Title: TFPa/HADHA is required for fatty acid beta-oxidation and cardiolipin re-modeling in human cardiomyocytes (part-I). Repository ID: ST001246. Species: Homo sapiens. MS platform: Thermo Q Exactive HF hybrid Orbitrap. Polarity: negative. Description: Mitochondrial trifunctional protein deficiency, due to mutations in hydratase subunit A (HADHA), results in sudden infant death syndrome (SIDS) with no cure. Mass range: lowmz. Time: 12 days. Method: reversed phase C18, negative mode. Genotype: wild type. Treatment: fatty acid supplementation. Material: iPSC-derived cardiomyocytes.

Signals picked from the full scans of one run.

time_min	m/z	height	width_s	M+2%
0.40	316.1165	5.5e5	2	-
0.40	209.0662	5.4e5	2	-
0.40	217.0478	5.2e5	2	-
0.40	146.0448	4.1e5	4	-
0.40	149.0446	3.9e5	2	-
0.40	139.9834	3.6e5	3	-
0.40	227.2014	3.3e5	4	-
0.40	242.0796	3.2e5	2	-
0.40	340.0800	2.2e5	2	-
0.40	115.0196	2.0e5	1	-
0.40	136.0505	1.4e5	2	-
0.40	143.0337	9.8e5	3	-
0.40	269.0880	8.9e5	2	-
0.40	117.0181	8.6e5	2	-
0.40	101.0231	8.6e5	2	-
0.40	328.1071	7.9e5	1	-
0.40	118.0399	7.8e5	8	-
0.40	268.1037	6.8e5	2	-
0.40	205.0520	4.3e5	3	-
0.40	173.0811	3.9e5	4	-
0.40	131.0338	3.8e5	2	-
0.40	142.0399	3.2e5	3	-
0.40	156.0557	1.8e5	2	-
0.40	111.0188	1.8e5	3	-
0.40	159.9382	1.5e5	2	-
0.41	118.0497	8.8e5	3	-
0.41	296.1351	6.6e5	1	-
0.41	344.1351	4.2e5	3	-
0.41	358.1513	4.0e5	2	-
0.41	298.1141	3.9e5	1	-
0.41	505.3754	3.1e5	1	-
0.41	326.1106	2.2e5	2	-
0.41	262.0696	2.0e5	3	-
0.41	289.1084	1.8e5	3	-
0.41	463.3284	1.8e5	2	-
0.41	125.0233	1.7e5	2	-
0.42	485.0032	8.9e5	3	-
0.42	234.9755	8.7e5	3	-
0.42	113.0232	8.5e5	3	-
0.42	376.0966	6.7e5	1	-
0.42	552.9910	4.9e5	1	-
0.42	567.0064	4.4e5	1	-
0.42	158.9381	3.8e5	3	-
0.42	165.0773	3.7e5	2	-
0.42	344.9791	3.2e5	2	-
0.42	194.9880	2.9e5	5	-
0.42	538.9755	2.9e5	2	-
0.42	212.1317	7.5e5	16	-
0.42	200.0534	7.1e5	2	-
0.42	470.9876	5.8e5	2	-
0.42	116.9333	3.8e5	7	-
0.42	345.0155	2.5e5	2	-
0.42	189.0663	1.9e5	2	-
0.43	242.1760	9.5e5	3	-
0.43	186.0376	7.5e5	3	-
0.43	336.9711	4.8e5	3	-
0.43	228.0639	4.8e5	3	-
0.43	418.9744	4.4e5	3	-
0.43	263.0126	3.0e5	2	-
0.43	337.2037	2.8e5	4	-
0.43	122.0345	2.5e5	2	-
0.43	104.0341	2.5e5	3	-
0.43	292.9658	2.2e5	4	-
0.43	215.0644	1.9e5	2	-
0.43	285.0856	1.8e5	2	-
0.43	331.0002	1.8e5	2	-
0.43	322.9553	1.7e5	1	-
0.43	199.0330	1.7e5	2	-
0.43	110.0348	1.6e5	6	-
0.43	185.1175	1.5e5	3	-
0.43	153.0548	1.3e5	3	-
0.44	166.0500	8.3e5	3	-
0.44	246.0747	7.4e5	3	-
0.44	130.9430	7.4e5	3	-
0.44	263.0971	6.7e5	3	-
0.44	115.9195	4.9e5	3	-
0.44	159.0554	4.9e5	2	-
0.44	244.0646	4.9e5	5	-
0.44	134.0460	4.3e5	3	-
0.44	216.0306	3.7e5	3	-
0.44	181.0085	3.6e5	3	-
0.44	233.0025	2.7e5	2	-
0.44	101.9325	2.4e5	3	-
0.44	258.0803	2.4e5	3	-
0.44	148.0506	2.2e5	14	-
0.44	224.9780	1.9e5	3	-
0.44	298.1384	1.6e5	2	-
0.45	259.0975	9.3e5	3	-
0.45	232.0589	6.1e5	2	-
0.45	174.0552	5.3e5	3	-
0.45	365.1394	5.2e5	3	-
0.45	255.0096	4.2e5	2	-
0.45	121.0395	2.9e5	12	-
0.45	173.0711	2.6e5	2	-
0.45	221.1179	2.3e5	2	-
0.45	277.1227	2.2e5	2	-
0.45	395.1497	2.1e5	3	-
0.45	255.1349	2.0e5	2	-
0.45	172.0395	2.0e5	3	-
0.45	289.0868	2.0e5	2	-
0.45	267.1601	1.9e5	2	-
0.45	343.1398	1.7e5	2	-
0.45	147.0441	1.6e5	3	-
0.45	301.1407	1.5e5	2	-
0.45	287.1615	1.5e5	2	-
0.45	123.0188	1.5e5	7	-
0.45	133.0509	1.5e5	4	-
0.45	240.9937	1.4e5	2	-
0.45	212.0155	6.7e5	7	-
0.45	212.1280	5.7e5	3	-
0.45	164.0456	5.3e5	8	-
0.45	123.0439	4.6e5	3	-
0.45	146.0237	3.3e5	4	-
0.45	134.0348	3.1e5	108	-
0.45	136.0505	1.8e5	8	-
0.45	346.9741	1.3e5	3	-
0.45	118.0286	1.3e5	1	-
0.45	173.0461	1.2e5	4	-
0.46	163.0326	9.5e5	3	-
0.46	135.0440	2.7e5	4	-
0.46	151.0390	2.1e5	3	-
0.46	197.0714	1.3e5	3	-
0.46	154.0612	1.2e5	6	-
0.47	335.1289	3.8e5	3	-
0.47	144.0444	3.5e5	3	-
0.47	131.0603	2.1e5	2	-
0.47	262.9763	2.0e5	4	-
0.47	128.9584	1.9e5	4	-
0.47	172.0218	1.9e5	4	-
0.47	212.0934	2.1e5	9	-
0.47	378.2758	2.0e5	5	-
0.48	138.0185	5.1e5	2	-
0.48	232.9752	3.9e5	7	-
0.48	129.9746	3.2e5	4	-
0.48	394.8871	2.1e5	1	-
0.48	165.0401	1.6e5	2	-
0.48	305.1185	1.3e5	2	-
0.49	116.9272	4.2e5	2	-
0.49	254.9116	2.8e5	2	-
0.49	181.9733	2.0e5	2	-
0.49	250.9564	1.7e5	1	-
0.49	169.0861	1.3e5	2	-
0.49	134.0058	1.2e5	2	-
0.49	203.0569	1.2e5	13	-
0.50	150.0009	5.0e5	1	-
0.50	199.0759	2.5e5	2	-
0.50	208.3536	1.3e5	6	-
0.50	215.8966	1.3e5	6	-
0.50	239.1288	6.2e5	2	-
0.50	212.0555	2.6e5	9	-
0.50	250.0478	2.4e5	2	-
0.51	143.1067	3.9e5	2	-
0.51	152.0343	1.8e5	3	-
0.52	160.9345	1.9e5	5	-
0.53	212.0197	6.8e5	4	-
0.53	146.9649	8.8e5	3	-
0.53	365.1183	3.3e5	4	-
0.53	266.9890	1.4e5	2	-
0.53	194.9054	1.2e5	5	-
0.54	141.0000	4.6e5	7	-
0.54	402.2611	3.8e5	2	-
0.54	375.2420	2.6e5	2	-
0.54	158.9381	2.3e5	8	-
0.54	247.0439	1.7e5	2	-
0.55	185.1111	4.9e5	2	-
0.55	108.0191	1.3e5	12	-
0.56	143.9904	2.4e5	7	-
0.56	289.0871	1.8e5	2	-
0.57	381.2284	4.9e5	3	-
0.57	143.9146	4.6e5	4	-
0.57	367.2126	2.1e5	3	-
0.58	212.0167	7.1e5	7	-
0.58	273.0923	4.9e5	3	-
0.58	119.9458	4.0e5	4	-
0.58	331.2673	1.2e5	4	-
0.59	121.9429	1.4e5	5	-
0.59	236.9711	1.2e5	10	-
0.60	297.1529	7.4e5	3	-
0.60	239.0593	6.3e5	2	-
0.60	358.1513	1.8e5	7	-
0.61	534.2276	7.9e5	4	-
0.61	492.1811	6.2e5	4	-
0.61	130.0399	4.8e5	16	-
0.61	117.9274	4.4e5	5	-
0.61	114.9328	2.1e5	3	-
0.61	156.9799	1.5e5	4	-
0.61	255.1964	1.4e5	4	-
0.61	199.1697	3.8e5	2	-
0.61	144.0556	3.7e5	83	-
0.62	108.5686	7.6e5	2	-
0.62	459.2614	6.8e5	2	-
0.62	358.2127	5.9e5	2	-
0.62	105.0624	5.9e5	2	-
0.62	289.1794	5.1e5	2	-
0.62	809.5192	4.3e5	2	-
0.62	108.8172	3.4e5	2	-
0.62	102.5552	3.3e5	3	-
0.62	101.9325	3.1e5	7	-
0.62	105.0646	2.7e5	2	-
0.62	108.8194	1.5e5	2	-
